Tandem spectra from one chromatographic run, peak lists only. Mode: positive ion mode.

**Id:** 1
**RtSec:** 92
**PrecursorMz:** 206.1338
mass/charge & Abund \\
103.0344 & 207 \\
111.0677 & 174 \\
144.0861 & 104 \\
146.0610 & 309 \\
159.0888 & 93 \\
170.1225 & 193 \\
171.1193 & 157 \\
186.9552 & 267 \\
187.9575 & 112 \\
188.0729 & 999 \\
188.1277 & 692 \\
189.0695 & 203 \\
190.0976 & 83 \\

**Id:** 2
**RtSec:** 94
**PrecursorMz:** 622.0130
mass/charge & Abund \\
227.9543 & 433 \\
265.9451 & 522 \\
288.9840 & 433 \\
307.0070 & 340 \\
335.1068 & 491 \\
352.9493 & 380 \\
404.8103 & 389 \\
415.9729 & 354 \\
435.8531 & 323 \\
442.9311 & 327 \\
446.9666 & 402 \\
495.9986 & 354 \\
540.0046 & 999 \\
550.9366 & 455 \\

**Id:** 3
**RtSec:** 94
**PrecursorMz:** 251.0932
mass/charge & Abund \\
153.0322 & 543 \\
187.0991 & 766 \\
206.0537 & 999 \\
206.1317 & 940 \\
234.1201 & 514 \\

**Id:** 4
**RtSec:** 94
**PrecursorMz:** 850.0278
mass/charge & Abund \\
174.9936 & 126 \\
245.9400 & 128 \\
283.1372 & 124 \\
308.0799 & 169 \\
319.9289 & 178 \\
330.1387 & 123 \\
379.0288 & 188 \\
523.1131 & 153 \\
527.0066 & 121 \\
532.0939 & 135 \\
617.2883 & 162 \\
622.0944 & 142 \\
808.0019 & 999 \\
836.2902 & 137 \\

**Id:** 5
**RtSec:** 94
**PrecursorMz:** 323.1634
mass/charge & Abund \\
120.0796 & 225 \\
141.0625 & 117 \\
159.0938 & 84 \\
221.0192 & 228 \\
228.1285 & 144 \\
247.1119 & 258 \\
265.1524 & 144 \\
283.0403 & 510 \\
289.1172 & 315 \\
290.1191 & 240 \\
304.1427 & 189 \\
306.1448 & 999 \\
321.2142 & 201 \\
321.2340 & 165 \\

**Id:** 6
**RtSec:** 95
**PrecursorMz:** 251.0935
mass/charge & Abund \\
189.1327 & 385 \\
201.1222 & 94 \\
203.0332 & 312 \\
206.1358 & 999 \\
223.1001 & 432 \\
232.0742 & 333 \\

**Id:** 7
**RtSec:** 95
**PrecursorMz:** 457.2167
mass/charge & Abund \\
183.1110 & 525 \\
209.8853 & 88 \\
228.1185 & 275 \\
229.1159 & 999 \\
365.1103 & 106 \\
396.1314 & 91 \\
420.9089 & 71 \\

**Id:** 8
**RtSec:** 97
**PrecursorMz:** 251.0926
mass/charge & Abund \\
152.0289 & 420 \\
171.1154 & 289 \\
173.1337 & 63 \\
206.1342 & 999 \\
216.9269 & 194 \\
232.1301 & 139 \\
243.1081 & 444 \\

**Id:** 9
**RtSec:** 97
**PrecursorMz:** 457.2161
mass/charge & Abund \\
182.0806 & 122 \\
183.1102 & 463 \\
228.1166 & 454 \\
229.1181 & 999 \\
229.1814 & 306 \\
231.1675 & 96 \\
232.1282 & 96 \\
276.1680 & 94 \\
281.1257 & 145 \\
359.2380 & 113 \\
361.1671 & 55 \\
429.1980 & 55 \\
447.4542 & 31 \\

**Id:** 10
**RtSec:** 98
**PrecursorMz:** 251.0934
mass/charge & Abund \\
101.0965 & 222 \\
147.0699 & 263 \\
149.0719 & 326 \\
206.1380 & 999 \\
208.1420 & 307 \\
214.1634 & 229 \\
232.1642 & 307 \\
239.1462 & 403 \\

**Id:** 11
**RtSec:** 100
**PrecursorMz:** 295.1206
mass/charge & Abund \\
128.1040 & 175 \\
168.0908 & 178 \\
179.1013 & 154 \\
232.1122 & 196 \\
249.1762 & 154 \\
267.0736 & 196 \\
272.0795 & 93 \\
277.1187 & 999 \\
293.1126 & 217 \\

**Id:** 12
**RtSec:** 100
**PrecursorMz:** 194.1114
mass/charge & Abund \\
105.0298 & 999 \\
128.9836 & 805 \\
146.0275 & 999 \\
153.1353 & 847 \\
154.9627 & 819 \\

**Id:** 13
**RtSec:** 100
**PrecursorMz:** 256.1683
mass/charge & Abund \\
137.0986 & 126 \\
168.1493 & 150 \\
196.0949 & 137 \\
238.0831 & 109 \\
239.1510 & 999 \\
252.2557 & 51 \\

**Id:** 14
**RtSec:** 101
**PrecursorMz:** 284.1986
mass/charge & Abund \\
89.0559 & 199 \\
108.0719 & 209 \\
110.1069 & 213 \\
129.0528 & 139 \\
169.1341 & 160 \\
196.0571 & 205 \\
239.1485 & 999 \\
240.1565 & 299 \\
247.2427 & 92 \\
248.0829 & 53 \\
266.1577 & 82 \\

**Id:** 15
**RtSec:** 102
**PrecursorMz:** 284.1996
mass/charge & Abund \\
103.0295 & 109 \\
125.0985 & 203 \\
178.0276 & 144 \\
227.1475 & 180 \\
228.1175 & 168 \\
239.1469 & 999 \\
239.1747 & 170 \\
240.1606 & 162 \\
265.2001 & 168 \\
267.1057 & 109 \\

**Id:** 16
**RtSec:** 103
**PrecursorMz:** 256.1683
mass/charge & Abund \\
177.1110 & 40 \\
237.1785 & 127 \\
239.1469 & 999 \\
239.9419 & 33 \\
240.1473 & 266 \\

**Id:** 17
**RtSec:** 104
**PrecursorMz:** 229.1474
mass/charge & Abund \\
81.9468 & 151 \\
86.0814 & 196 \\
86.0933 & 222 \\
116.0729 & 999 \\
117.0717 & 213 \\
118.0815 & 219 \\
134.0102 & 216 \\
136.0783 & 282 \\
164.9216 & 202 \\
186.0868 & 120 \\
186.1162 & 182 \\
186.9332 & 228 \\
186.9553 & 162 \\
212.1391 & 228 \\

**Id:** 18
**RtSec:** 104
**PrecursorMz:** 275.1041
mass/charge & Abund \\
120.0875 & 987 \\
130.0895 & 865 \\
169.0570 & 780 \\
171.0871 & 768 \\
216.1361 & 890 \\
228.1044 & 999 \\
259.1178 & 695 \\

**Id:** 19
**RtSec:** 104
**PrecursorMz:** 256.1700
mass/charge & Abund \\
93.0704 & 136 \\
133.0918 & 133 \\
178.1026 & 88 \\
179.1287 & 124 \\
183.1234 & 114 \\
219.2031 & 103 \\
239.1491 & 999 \\
239.2181 & 148 \\
240.1599 & 113 \\

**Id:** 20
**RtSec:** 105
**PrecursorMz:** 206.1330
mass/charge & Abund \\
76.0754 & 359 \\
76.1069 & 458 \\
113.0694 & 244 \\
152.1031 & 202 \\
170.1136 & 871 \\
171.1325 & 301 \\
188.0694 & 793 \\
188.1276 & 999 \\
189.1594 & 198 \\

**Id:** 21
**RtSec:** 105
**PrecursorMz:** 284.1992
mass/charge & Abund \\
116.0769 & 107 \\
118.0849 & 50 \\
133.0850 & 90 \\
134.0899 & 59 \\
167.0679 & 34 \\
187.0278 & 61 \\
237.9500 & 62 \\
239.0496 & 83 \\
239.1503 & 999 \\
241.1586 & 58 \\
241.2509 & 33 \\
267.0995 & 58 \\
272.1479 & 64 \\

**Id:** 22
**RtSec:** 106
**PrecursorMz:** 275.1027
mass/charge & Abund \\
107.0685 & 533 \\
160.0916 & 400 \\
170.1140 & 448 \\
183.2174 & 91 \\
202.1181 & 375 \\
259.1071 & 999 \\

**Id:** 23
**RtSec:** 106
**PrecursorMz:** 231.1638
mass/charge & Abund \\
89.0574 & 283 \\
112.1181 & 254 \\
129.1021 & 235 \\
132.1029 & 999 \\
135.0800 & 296 \\
157.1021 & 305 \\
162.1038 & 218 \\
185.0921 & 264 \\
185.1651 & 279 \\
186.1129 & 524 \\
188.1165 & 276 \\
195.0596 & 212 \\
200.7969 & 270 \\
229.1603 & 299 \\

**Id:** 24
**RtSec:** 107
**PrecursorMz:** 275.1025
mass/charge & Abund \\
99.9865 & 690 \\
115.0827 & 999 \\
132.0783 & 474 \\
171.9676 & 697 \\
202.1214 & 151 \\
213.1075 & 546 \\
217.1003 & 898 \\
227.1918 & 704 \\
229.1173 & 704 \\
231.1369 & 589 \\
238.9208 & 489 \\
253.2440 & 237 \\
257.2005 & 489 \\
259.1909 & 366 \\

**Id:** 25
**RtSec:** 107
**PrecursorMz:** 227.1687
mass/charge & Abund \\
81.0643 & 144 \\
107.0694 & 477 \\
115.0893 & 438 \\
116.0601 & 999 \\
117.0687 & 575 \\
117.9348 & 320 \\
126.0333 & 379 \\
143.9583 & 529 \\
163.9380 & 542 \\
175.1091 & 522 \\
211.1070 & 366 \\

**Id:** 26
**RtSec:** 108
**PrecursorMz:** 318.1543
mass/charge & Abund \\
113.0744 & 808 \\
145.0580 & 574 \\
158.0607 & 659 \\
170.0602 & 978 \\
175.1090 & 627 \\
180.1009 & 765 \\
192.0951 & 606 \\
193.0549 & 531 \\
193.1015 & 903 \\
228.1175 & 521 \\
236.1379 & 808 \\
244.1160 & 723 \\
251.1438 & 531 \\
259.1225 & 999 \\

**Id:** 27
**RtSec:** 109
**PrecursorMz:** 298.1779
mass/charge & Abund \\
126.0558 & 442 \\
133.0879 & 48 \\
136.0639 & 398 \\
147.1103 & 398 \\
156.0757 & 402 \\
168.0616 & 155 \\
253.1147 & 390 \\
254.1309 & 458 \\
258.2486 & 147 \\
263.0969 & 283 \\
275.2582 & 271 \\
283.1744 & 999 \\
283.2121 & 56 \\

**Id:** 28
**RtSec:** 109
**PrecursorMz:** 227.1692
mass/charge & Abund \\
100.1165 & 411 \\
116.0700 & 93 \\
120.0778 & 43 \\
123.0433 & 84 \\
143.9582 & 39 \\
169.0459 & 57 \\
175.1199 & 60 \\
186.9629 & 55 \\
208.1464 & 73 \\
209.1675 & 56 \\
220.0303 & 73 \\
227.1729 & 999 \\

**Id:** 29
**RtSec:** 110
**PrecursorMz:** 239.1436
mass/charge & Abund \\
89.0610 & 999 \\
129.1056 & 176 \\
133.0873 & 345 \\
151.1023 & 143 \\
156.0796 & 168 \\
177.1095 & 102 \\
179.9343 & 106 \\
182.1181 & 172 \\
196.1303 & 159 \\
221.0855 & 41 \\
223.1499 & 106 \\

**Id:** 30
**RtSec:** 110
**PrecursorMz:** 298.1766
mass/charge & Abund \\
121.0440 & 191 \\
131.0757 & 305 \\
136.0595 & 188 \\
175.0996 & 165 \\
187.0930 & 236 \\
207.0845 & 225 \\
207.1180 & 356 \\
237.1320 & 259 \\
239.2325 & 250 \\
253.1300 & 484 \\
258.2498 & 324 \\
270.1742 & 199 \\
279.1364 & 515 \\
283.1755 & 999 \\

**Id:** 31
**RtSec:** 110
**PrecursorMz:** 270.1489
mass/charge & Abund \\
103.0395 & 290 \\
133.0887 & 127 \\
157.1220 & 123 \\
179.1355 & 125 \\
207.1201 & 123 \\
209.1646 & 299 \\
211.2063 & 131 \\
212.9390 & 176 \\
219.1275 & 116 \\
227.1764 & 377 \\
235.1096 & 144 \\
239.1452 & 112 \\
253.1311 & 999 \\
254.1297 & 138 \\

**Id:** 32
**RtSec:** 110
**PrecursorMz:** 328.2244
mass/charge & Abund \\
98.9827 & 200 \\
103.0558 & 169 \\
120.0660 & 191 \\
139.0974 & 173 \\
182.0732 & 164 \\
198.0845 & 154 \\
217.1209 & 152 \\
247.1139 & 325 \\
283.1730 & 999 \\
284.2871 & 181 \\
303.7648 & 162 \\
311.1303 & 171 \\
313.1856 & 179 \\
325.1783 & 158 \\

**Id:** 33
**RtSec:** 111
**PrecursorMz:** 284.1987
mass/charge & Abund \\
86.0951 & 31 \\
115.0842 & 54 \\
129.1021 & 35 \\
133.0857 & 49 \\
177.1123 & 66 \\
195.1257 & 80 \\
226.9388 & 32 \\
239.1491 & 999 \\
240.1568 & 165 \\
240.1892 & 38 \\

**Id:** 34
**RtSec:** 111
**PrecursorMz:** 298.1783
mass/charge & Abund \\
85.0491 & 192 \\
103.0381 & 344 \\
120.0801 & 425 \\
150.9828 & 179 \\
195.0291 & 154 \\
233.0339 & 149 \\
233.1084 & 228 \\
235.1336 & 156 \\
253.1279 & 852 \\
257.2473 & 249 \\
261.1251 & 147 \\
283.1732 & 999 \\
284.1691 & 160 \\
296.1617 & 170 \\

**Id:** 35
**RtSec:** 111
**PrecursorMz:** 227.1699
mass/charge & Abund \\
98.9723 & 255 \\
116.0679 & 658 \\
124.9554 & 296 \\
157.0927 & 238 \\
166.0346 & 469 \\
168.0625 & 321 \\
168.9546 & 296 \\
182.1255 & 296 \\
193.1293 & 82 \\
198.1270 & 304 \\
209.1672 & 999 \\
210.1703 & 218 \\
211.0951 & 230 \\
211.1628 & 292 \\

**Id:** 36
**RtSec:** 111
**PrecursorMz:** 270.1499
mass/charge & Abund \\
103.0404 & 164 \\
121.0390 & 108 \\
122.0547 & 108 \\
147.0685 & 110 \\
147.1107 & 183 \\
178.1181 & 124 \\
207.1209 & 198 \\
209.1677 & 115 \\
227.1711 & 121 \\
253.1288 & 999 \\
254.1003 & 106 \\
259.1233 & 157 \\
263.1614 & 141 \\
270.1507 & 111 \\

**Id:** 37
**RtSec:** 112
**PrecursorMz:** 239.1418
mass/charge & Abund \\
89.0605 & 698 \\
89.0929 & 330 \\
110.0589 & 394 \\
133.0865 & 999 \\
133.1382 & 215 \\
134.0754 & 256 \\
151.0980 & 486 \\
195.1209 & 386 \\

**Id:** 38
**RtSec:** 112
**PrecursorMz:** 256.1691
mass/charge & Abund \\
93.0687 & 40 \\
133.0887 & 150 \\
191.0766 & 38 \\
195.1237 & 50 \\
239.1191 & 40 \\
239.1500 & 999 \\
240.1517 & 115 \\
241.1524 & 35 \\

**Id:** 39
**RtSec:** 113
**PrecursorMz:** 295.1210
mass/charge & Abund \\
86.0944 & 185 \\
114.0517 & 155 \\
120.0802 & 649 \\
121.0352 & 154 \\
121.0830 & 180 \\
133.0855 & 154 \\
136.0762 & 207 \\
137.0828 & 150 \\
138.9954 & 150 \\
166.0857 & 999 \\
232.0984 & 318 \\
277.1174 & 158 \\
278.1006 & 234 \\
278.1337 & 169 \\

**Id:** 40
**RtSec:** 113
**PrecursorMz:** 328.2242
mass/charge & Abund \\
143.1163 & 98 \\
169.0841 & 85 \\
169.1263 & 106 \\
195.1220 & 129 \\
213.1568 & 120 \\
234.1163 & 88 \\
237.9541 & 79 \\
240.1135 & 113 \\
263.1621 & 94 \\
283.1753 & 999 \\
284.1800 & 148 \\
312.1796 & 86 \\
323.1406 & 72 \\
326.2122 & 78 \\

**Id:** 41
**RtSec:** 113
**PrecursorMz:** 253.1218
mass/charge & Abund \\
89.0622 & 292 \\
120.0795 & 219 \\
121.0491 & 245 \\
131.0671 & 260 \\
133.0840 & 330 \\
136.0750 & 587 \\
165.0510 & 205 \\
189.0616 & 207 \\
200.1013 & 424 \\
207.1219 & 418 \\
208.0946 & 999 \\
235.1767 & 333 \\
236.1234 & 207 \\
253.1250 & 654 \\

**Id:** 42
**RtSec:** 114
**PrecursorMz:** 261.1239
mass/charge & Abund \\
86.0968 & 467 \\
132.0787 & 999 \\
146.0567 & 277 \\
163.0931 & 277 \\
188.0668 & 691 \\
190.0722 & 296 \\
198.1105 & 388 \\
205.1010 & 452 \\
216.1154 & 448 \\
242.0720 & 479 \\
243.1582 & 353 \\
246.0925 & 304 \\
247.1318 & 353 \\
252.1325 & 304 \\

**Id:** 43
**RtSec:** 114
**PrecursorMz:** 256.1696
mass/charge & Abund \\
117.0879 & 228 \\
133.0884 & 199 \\
162.9674 & 209 \\
188.0926 & 170 \\
195.0460 & 318 \\
207.1275 & 183 \\
208.1010 & 331 \\
216.8601 & 231 \\
217.8474 & 51 \\
239.1536 & 999 \\

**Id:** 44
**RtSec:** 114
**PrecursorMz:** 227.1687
mass/charge & Abund \\
100.1112 & 999 \\
116.0734 & 279 \\
125.0668 & 449 \\
130.0918 & 394 \\
136.0780 & 385 \\
151.0768 & 364 \\
209.1672 & 478 \\

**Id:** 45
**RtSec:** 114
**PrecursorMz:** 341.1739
mass/charge & Abund \\
95.0601 & 557 \\
110.0727 & 383 \\
146.0844 & 441 \\
156.0737 & 999 \\
158.1185 & 912 \\
228.0934 & 604 \\
240.1579 & 569 \\
246.1283 & 383 \\
250.1393 & 708 \\
263.1519 & 563 \\
275.8666 & 511 \\
284.0612 & 500 \\
296.1885 & 430 \\
297.1522 & 569 \\

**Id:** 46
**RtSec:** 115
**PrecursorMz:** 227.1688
mass/charge & Abund \\
95.0844 & 270 \\
100.1124 & 352 \\
101.1170 & 340 \\
125.9831 & 254 \\
152.0298 & 221 \\
167.1239 & 192 \\
175.0828 & 401 \\
186.9576 & 201 \\
191.0662 & 221 \\
209.1628 & 999 \\

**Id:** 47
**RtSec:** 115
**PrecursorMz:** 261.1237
mass/charge & Abund \\
143.1178 & 688 \\
144.1015 & 776 \\
170.0607 & 659 \\
172.0597 & 727 \\
188.0703 & 969 \\
205.1024 & 999 \\
215.0506 & 640 \\

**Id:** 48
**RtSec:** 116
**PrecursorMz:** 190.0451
mass/charge & Abund \\
84.9495 & 194 \\
132.1000 & 240 \\
144.0473 & 999 \\
146.9744 & 299 \\
162.0551 & 881 \\
171.1008 & 72 \\
172.0347 & 236 \\
172.0690 & 346 \\

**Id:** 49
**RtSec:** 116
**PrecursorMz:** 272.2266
mass/charge & Abund \\
100.1109 & 147 \\
136.0824 & 87 \\
192.1003 & 107 \\
197.1648 & 40 \\
209.1654 & 297 \\
212.0077 & 99 \\
218.7706 & 47 \\
227.1755 & 999 \\
228.1725 & 162 \\
237.0576 & 116 \\
253.0355 & 95 \\
254.0993 & 60 \\
254.1473 & 181 \\

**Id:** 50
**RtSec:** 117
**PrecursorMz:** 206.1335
mass/charge & Abund \\
84.0438 & 666 \\
102.0533 & 434 \\
129.1001 & 496 \\
137.9688 & 314 \\
146.0546 & 327 \\
159.0921 & 333 \\
164.0694 & 220 \\
169.0830 & 515 \\
170.1208 & 597 \\
188.0669 & 760 \\
188.1319 & 999 \\

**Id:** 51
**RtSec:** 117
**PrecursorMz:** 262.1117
mass/charge & Abund \\
130.0612 & 261 \\
151.1046 & 254 \\
171.0933 & 240 \\
183.1212 & 216 \\
188.0731 & 999 \\
190.1045 & 264 \\
197.1450 & 254 \\
202.0104 & 251 \\
205.0215 & 151 \\
206.1020 & 178 \\
244.1352 & 230 \\
245.0913 & 254 \\
245.1376 & 261 \\
246.0757 & 268 \\

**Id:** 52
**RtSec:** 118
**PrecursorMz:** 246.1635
mass/charge & Abund \\
110.1188 & 78 \\
167.0615 & 479 \\
181.0867 & 260 \\
183.0920 & 271 \\
187.0934 & 999 \\
188.0878 & 296 \\
227.1216 & 354 \\

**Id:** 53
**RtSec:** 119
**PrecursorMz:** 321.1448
mass/charge & Abund \\
177.1034 & 146 \\
187.1061 & 150 \\
211.1035 & 169 \\
220.1037 & 126 \\
240.9081 & 161 \\
251.1266 & 185 \\
257.1879 & 126 \\
280.1809 & 326 \\
303.1386 & 849 \\
305.1435 & 106 \\
318.8270 & 159 \\
319.0726 & 161 \\
319.1411 & 999 \\
319.2270 & 124 \\

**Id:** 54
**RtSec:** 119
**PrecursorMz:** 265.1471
mass/charge & Abund \\
120.0587 & 169 \\
120.0802 & 999 \\
121.0920 & 204 \\
183.0871 & 184 \\
188.0781 & 158 \\
193.1226 & 101 \\
200.1443 & 202 \\
203.1111 & 160 \\
204.1432 & 160 \\
208.0611 & 248 \\
219.1439 & 107 \\
235.1193 & 193 \\
238.1728 & 177 \\

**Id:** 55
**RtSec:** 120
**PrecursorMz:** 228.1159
mass/charge & Abund \\
95.9429 & 773 \\
199.1389 & 999 \\
211.0981 & 797 \\

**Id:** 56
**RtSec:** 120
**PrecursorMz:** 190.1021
mass/charge & Abund \\
86.0962 & 55 \\
118.0838 & 39 \\
144.1021 & 999 \\
145.1064 & 74 \\
147.0631 & 54 \\
147.9893 & 43 \\
149.0674 & 44 \\
149.9623 & 38 \\
162.0544 & 42 \\
172.0408 & 42 \\
172.0961 & 107 \\

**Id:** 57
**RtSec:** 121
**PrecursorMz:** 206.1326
mass/charge & Abund \\
86.0938 & 486 \\
103.0784 & 500 \\
187.0920 & 222 \\
188.1293 & 999 \\
189.1392 & 632 \\

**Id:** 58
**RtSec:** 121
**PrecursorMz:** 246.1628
mass/charge & Abund \\
85.0280 & 999 \\
86.0998 & 143 \\
132.0484 & 365 \\
137.1190 & 407 \\
139.0493 & 465 \\
144.0773 & 69 \\
187.0999 & 560 \\
211.1100 & 444 \\
233.1238 & 85 \\

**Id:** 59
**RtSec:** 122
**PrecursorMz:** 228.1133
mass/charge & Abund \\
144.0961 & 829 \\
145.0961 & 978 \\
149.1006 & 765 \\
161.0774 & 734 \\
163.0783 & 712 \\
174.0863 & 648 \\
189.1240 & 999 \\
204.9673 & 669 \\

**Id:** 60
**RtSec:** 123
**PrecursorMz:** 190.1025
mass/charge & Abund \\
118.0857 & 75 \\
144.1014 & 999 \\
145.1059 & 72 \\
172.0970 & 294 \\

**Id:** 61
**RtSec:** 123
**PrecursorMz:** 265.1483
mass/charge & Abund \\
115.0709 & 89 \\
120.0810 & 999 \\
123.1201 & 92 \\
130.0432 & 81 \\
136.0799 & 64 \\
140.1459 & 421 \\
158.1523 & 66 \\
159.0766 & 75 \\
162.0545 & 104 \\
188.0760 & 66 \\
203.0365 & 64 \\
219.1179 & 73 \\
229.1183 & 89 \\
237.1367 & 77 \\

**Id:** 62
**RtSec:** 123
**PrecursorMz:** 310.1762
mass/charge & Abund \\
116.0681 & 551 \\
120.0829 & 274 \\
129.1023 & 218 \\
166.0942 & 228 \\
182.0883 & 290 \\
204.1273 & 999 \\
205.1212 & 188 \\
225.0800 & 303 \\
237.1244 & 205 \\
239.1395 & 293 \\
245.1469 & 231 \\
252.0470 & 234 \\
280.1777 & 191 \\
283.2103 & 254 \\

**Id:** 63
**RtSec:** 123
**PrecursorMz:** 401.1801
mass/charge & Abund \\
102.0919 & 158 \\
157.1012 & 144 \\
190.0780 & 159 \\
190.1035 & 156 \\
197.1288 & 161 \\
205.1017 & 197 \\
212.0892 & 999 \\
213.0900 & 158 \\
230.1652 & 188 \\
284.2018 & 165 \\
325.1931 & 180 \\
356.2235 & 141 \\
374.8407 & 217 \\
396.8217 & 195 \\

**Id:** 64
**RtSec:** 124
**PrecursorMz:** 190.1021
mass/charge & Abund \\
118.0860 & 79 \\
144.1017 & 999 \\
145.1078 & 99 \\
172.0964 & 208 \\

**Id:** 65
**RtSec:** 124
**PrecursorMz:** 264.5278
mass/charge & Abund \\
87.0416 & 123 \\
91.0539 & 157 \\
115.1297 & 157 \\
120.0109 & 107 \\
120.0794 & 999 \\
121.0829 & 451 \\
123.1170 & 255 \\
140.1426 & 583 \\
175.0274 & 121 \\
218.1589 & 162 \\
219.1472 & 158 \\
232.0577 & 149 \\
248.1592 & 136 \\
257.1578 & 158 \\

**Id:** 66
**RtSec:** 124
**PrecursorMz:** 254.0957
mass/charge & Abund \\
91.0505 & 93 \\
100.1155 & 125 \\
102.0946 & 93 \\
136.0764 & 728 \\
157.1018 & 105 \\
165.0558 & 195 \\
182.0846 & 455 \\
185.1039 & 98 \\
190.1059 & 87 \\
195.9197 & 98 \\
204.1418 & 115 \\
208.0964 & 999 \\
209.1024 & 161 \\
236.0893 & 200 \\

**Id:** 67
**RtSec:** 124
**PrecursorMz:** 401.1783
mass/charge & Abund \\
120.0813 & 192 \\
145.0318 & 125 \\
196.0773 & 129 \\
204.0861 & 115 \\
212.0902 & 999 \\
228.1157 & 138 \\
253.1008 & 169 \\
287.1529 & 142 \\
309.2017 & 116 \\
334.6870 & 126 \\
353.1619 & 143 \\
354.2231 & 135 \\
373.4404 & 167 \\
390.7047 & 135 \\

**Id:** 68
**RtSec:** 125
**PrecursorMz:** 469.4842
mass/charge & Abund \\
166.0620 & 420 \\
229.1536 & 999 \\
248.1194 & 444 \\
249.1804 & 436 \\
388.8779 & 416 \\
405.7169 & 452 \\
408.1878 & 488 \\
408.4613 & 484 \\
412.7053 & 404 \\
422.8935 & 460 \\
425.4699 & 420 \\
433.1867 & 543 \\
465.9868 & 535 \\
467.2021 & 472 \\

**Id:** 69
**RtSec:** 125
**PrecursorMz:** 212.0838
mass/charge & Abund \\
90.0544 & 917 \\
113.0326 & 978 \\
149.9373 & 866 \\
177.0185 & 999 \\
188.1259 & 999 \\

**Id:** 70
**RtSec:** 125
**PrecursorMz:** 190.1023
mass/charge & Abund \\
118.0872 & 32 \\
144.1022 & 999 \\
145.1070 & 42 \\
172.0949 & 239 \\

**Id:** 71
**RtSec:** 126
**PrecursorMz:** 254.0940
mass/charge & Abund \\
119.0516 & 101 \\
136.0669 & 151 \\
136.0838 & 124 \\
159.0818 & 112 \\
161.0809 & 125 \\
174.0551 & 71 \\
183.0792 & 101 \\
194.1432 & 107 \\
208.0675 & 112 \\
208.0983 & 999 \\
212.0975 & 49 \\
219.1224 & 109 \\
237.1022 & 103 \\
237.2280 & 56 \\

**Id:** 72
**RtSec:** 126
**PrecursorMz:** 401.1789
mass/charge & Abund \\
205.1442 & 47 \\
212.0884 & 999 \\
212.1595 & 48 \\
217.0972 & 47 \\
240.0922 & 53 \\
253.1136 & 57 \\
283.1640 & 50 \\
309.0772 & 58 \\
315.1522 & 52 \\
317.6610 & 47 \\
354.2185 & 108 \\
357.2065 & 114 \\
377.8624 & 69 \\
399.1907 & 89 \\

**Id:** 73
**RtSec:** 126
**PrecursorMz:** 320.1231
mass/charge & Abund \\
110.0671 & 379 \\
115.0717 & 405 \\
116.0712 & 466 \\
147.0426 & 384 \\
159.0951 & 420 \\
186.1227 & 420 \\
188.0677 & 999 \\
196.1020 & 359 \\
217.0364 & 379 \\
218.0874 & 512 \\
267.1236 & 517 \\
297.1985 & 589 \\
303.1462 & 871 \\
303.1712 & 420 \\

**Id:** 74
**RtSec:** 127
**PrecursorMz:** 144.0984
mass/charge & Abund \\
84.9971 & 999 \\
121.9644 & 836 \\
130.9592 & 674 \\

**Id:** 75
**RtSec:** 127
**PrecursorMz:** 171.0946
mass/charge & Abund \\
84.9612 & 740 \\
144.0997 & 999 \\
154.1209 & 192 \\

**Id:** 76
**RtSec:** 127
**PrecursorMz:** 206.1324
mass/charge & Abund \\
129.1013 & 310 \\
134.0485 & 335 \\
185.0999 & 529 \\
188.0718 & 999 \\
188.1247 & 698 \\
189.0710 & 470 \\
190.1094 & 495 \\
201.1387 & 276 \\

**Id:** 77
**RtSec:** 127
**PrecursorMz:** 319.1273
mass/charge & Abund \\
121.0658 & 385 \\
136.0742 & 411 \\
139.0528 & 505 \\
145.0697 & 416 \\
156.0298 & 406 \\
159.0490 & 443 \\
171.1062 & 437 \\
173.1296 & 437 \\
259.1159 & 463 \\
261.1338 & 443 \\
274.1182 & 999 \\
302.1106 & 401 \\
303.1518 & 531 \\
315.1214 & 458 \\

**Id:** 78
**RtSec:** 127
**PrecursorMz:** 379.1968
mass/charge & Abund \\
129.1020 & 316 \\
144.1003 & 999 \\
163.0039 & 172 \\
172.1126 & 199 \\
185.0661 & 174 \\
188.1037 & 199 \\
190.1093 & 914 \\
200.1342 & 184 \\
249.1328 & 211 \\
281.0939 & 166 \\
374.8443 & 213 \\
375.2169 & 231 \\
377.1885 & 282 \\
379.1992 & 474 \\

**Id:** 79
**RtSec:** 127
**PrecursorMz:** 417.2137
mass/charge & Abund \\
86.1011 & 91 \\
141.0893 & 87 \\
196.1509 & 90 \\
205.1171 & 121 \\
214.1271 & 99 \\
225.1407 & 101 \\
228.1191 & 999 \\
229.0631 & 129 \\
231.0665 & 109 \\
242.1552 & 140 \\
328.0378 & 95 \\
398.1929 & 189 \\
415.2743 & 190 \\
417.2183 & 137 \\

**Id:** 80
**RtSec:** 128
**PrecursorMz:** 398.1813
mass/charge & Abund \\
142.0585 & 198 \\
166.0869 & 171 \\
187.1481 & 190 \\
191.0815 & 175 \\
203.1045 & 436 \\
204.1069 & 190 \\
212.0893 & 999 \\
264.0169 & 192 \\
310.1969 & 219 \\
336.1966 & 270 \\
352.1977 & 171 \\
354.2092 & 337 \\
363.1878 & 169 \\
364.1887 & 181 \\

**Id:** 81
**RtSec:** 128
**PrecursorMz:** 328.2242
mass/charge & Abund \\
133.0872 & 39 \\
177.1112 & 72 \\
283.1746 & 999 \\
284.1775 & 169 \\
310.1946 & 35 \\
326.1712 & 39 \\

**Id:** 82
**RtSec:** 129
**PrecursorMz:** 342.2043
mass/charge & Abund \\
116.0673 & 189 \\
132.1021 & 137 \\
147.0997 & 130 \\
159.0742 & 168 \\
163.0920 & 140 \\
169.0640 & 142 \\
175.1007 & 130 \\
185.1220 & 166 \\
196.0415 & 159 \\
221.1378 & 193 \\
228.1286 & 163 \\
282.1303 & 124 \\
297.1556 & 999 \\
334.1972 & 146 \\

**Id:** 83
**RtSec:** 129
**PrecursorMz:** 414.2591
mass/charge & Abund \\
95.0583 & 362 \\
101.0654 & 311 \\
146.0649 & 301 \\
228.1224 & 403 \\
239.1019 & 295 \\
265.1426 & 447 \\
271.1821 & 295 \\
281.1025 & 972 \\
302.1713 & 366 \\
367.1918 & 308 \\
397.8362 & 386 \\
398.1941 & 420 \\
411.8711 & 339 \\
414.2628 & 999 \\

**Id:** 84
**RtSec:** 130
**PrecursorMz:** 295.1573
mass/charge & Abund \\
91.0536 & 104 \\
121.0771 & 61 \\
122.0708 & 62 \\
132.0926 & 57 \\
133.0882 & 53 \\
136.0760 & 999 \\
137.0815 & 59 \\
148.0424 & 51 \\
167.0728 & 49 \\
177.1131 & 131 \\
187.1502 & 49 \\
249.1670 & 52 \\
251.1832 & 58 \\
278.1407 & 81 \\

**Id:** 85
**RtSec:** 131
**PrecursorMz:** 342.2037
mass/charge & Abund \\
89.0588 & 94 \\
103.0396 & 147 \\
170.0567 & 87 \\
172.0349 & 107 \\
195.1190 & 79 \\
206.1358 & 82 \\
251.1483 & 73 \\
282.1622 & 101 \\
297.1550 & 999 \\
298.1614 & 140 \\
307.1887 & 76 \\
325.1577 & 75 \\
325.2056 & 98 \\
327.2038 & 225 \\

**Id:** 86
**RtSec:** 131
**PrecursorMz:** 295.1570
mass/charge & Abund \\
86.0971 & 41 \\
119.0541 & 47 \\
121.0608 & 32 \\
133.0870 & 47 \\
136.0752 & 999 \\
137.0795 & 117 \\
210.9953 & 45 \\
258.1186 & 36 \\
258.1706 & 31 \\
278.1623 & 37 \\
279.1237 & 38 \\

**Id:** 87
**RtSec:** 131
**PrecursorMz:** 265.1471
mass/charge & Abund \\
106.0532 & 289 \\
115.0733 & 246 \\
120.0826 & 332 \\
130.0526 & 264 \\
166.0860 & 999 \\
169.9418 & 54 \\
173.0832 & 243 \\
175.0975 & 264 \\
221.0722 & 146 \\
241.1428 & 193 \\
247.1153 & 139 \\

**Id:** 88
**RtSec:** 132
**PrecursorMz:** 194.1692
mass/charge & Abund \\
97.0392 & 228 \\
135.0429 & 159 \\
138.0673 & 999 \\
177.1069 & 220 \\
180.0666 & 209 \\

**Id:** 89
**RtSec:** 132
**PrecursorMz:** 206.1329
mass/charge & Abund \\
76.0743 & 483 \\
102.0486 & 604 \\
103.0743 & 465 \\
130.0967 & 547 \\
163.9401 & 318 \\
187.0549 & 325 \\
188.1273 & 999 \\

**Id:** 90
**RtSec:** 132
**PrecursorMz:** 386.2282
mass/charge & Abund \\
91.0599 & 417 \\
101.0676 & 341 \\
136.0772 & 452 \\
139.0487 & 425 \\
214.1404 & 941 \\
216.1312 & 345 \\
237.1331 & 376 \\
240.1012 & 614 \\
257.1298 & 345 \\
303.0790 & 381 \\
328.6824 & 399 \\
341.1815 & 999 \\
341.2184 & 466 \\
354.2101 & 372 \\

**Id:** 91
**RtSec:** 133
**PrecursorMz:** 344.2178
mass/charge & Abund \\
86.0969 & 33 \\
89.0606 & 105 \\
97.0602 & 33 \\
133.0844 & 108 \\
134.0905 & 34 \\
137.0803 & 32 \\
177.1220 & 55 \\
197.1333 & 34 \\
221.1404 & 52 \\
229.1222 & 34 \\
326.1645 & 42 \\
327.1999 & 999 \\
328.2069 & 101 \\

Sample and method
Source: Homo sapiens
Mass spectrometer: maXis
Preparation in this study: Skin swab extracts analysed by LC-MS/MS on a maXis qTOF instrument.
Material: skin swab extract
Study: skin swabs
